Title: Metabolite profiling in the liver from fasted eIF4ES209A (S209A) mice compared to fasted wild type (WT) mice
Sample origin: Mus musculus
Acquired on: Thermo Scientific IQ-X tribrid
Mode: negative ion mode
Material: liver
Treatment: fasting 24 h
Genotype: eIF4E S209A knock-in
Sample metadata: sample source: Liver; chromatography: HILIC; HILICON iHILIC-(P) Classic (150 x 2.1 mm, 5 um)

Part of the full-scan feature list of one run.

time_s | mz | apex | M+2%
254 | 342.988 | 1.9e4 | -
254 | 495.118 | 1.9e4 | -
254 | 189.004 | 1.4e4 | -
254 | 481.194 | 1.4e4 | -
254 | 375.080 | 1.2e4 | -
254 | 180.034 | 1.2e4 | -
254 | 308.117 | 1.2e4 | -
254 | 82.954 | 1.2e4 | -
254 | 303.084 | 1.1e4 | -
254 | 665.238 | 1.1e4 | -
254 | 498.290 | 1.0e4 | -
254 | 139.007 | 1.0e4 | -
255 | 286.068 | 1.7e5 | -
255 | 454.150 | 1.6e5 | -
255 | 110.025 | 1.3e5 | -
255 | 265.044 | 9.7e4 | -
255 | 360.105 | 7.8e4 | -
255 | 263.077 | 6.8e4 | -
255 | 271.057 | 4.9e4 | -
255 | 153.031 | 4.6e4 | -
255 | 152.035 | 4.4e4 | -
255 | 96.960 | 3.3e4 | -
255 | 140.035 | 3.0e4 | -
255 | 112.017 | 2.7e4 | -
255 | 124.007 | 2.6e4 | -
255 | 172.098 | 2.5e4 | -
255 | 194.906 | 1.9e4 | -
255 | 124.040 | 1.5e4 | -
255 | 122.025 | 1.5e4 | -
255 | 182.046 | 1.5e4 | -
255 | 507.147 | 1.4e4 | -
255 | 117.929 | 1.3e4 | -
257 | 111.023 | 9.4e4 | -
257 | 111.022 | 8.5e4 | -
257 | 243.077 | 5.1e4 | -
257 | 111.025 | 4.8e4 | -
257 | 192.034 | 4.4e4 | -
257 | 509.114 | 4.3e4 | -
257 | 243.074 | 4.2e4 | -
257 | 341.039 | 3.2e4 | -
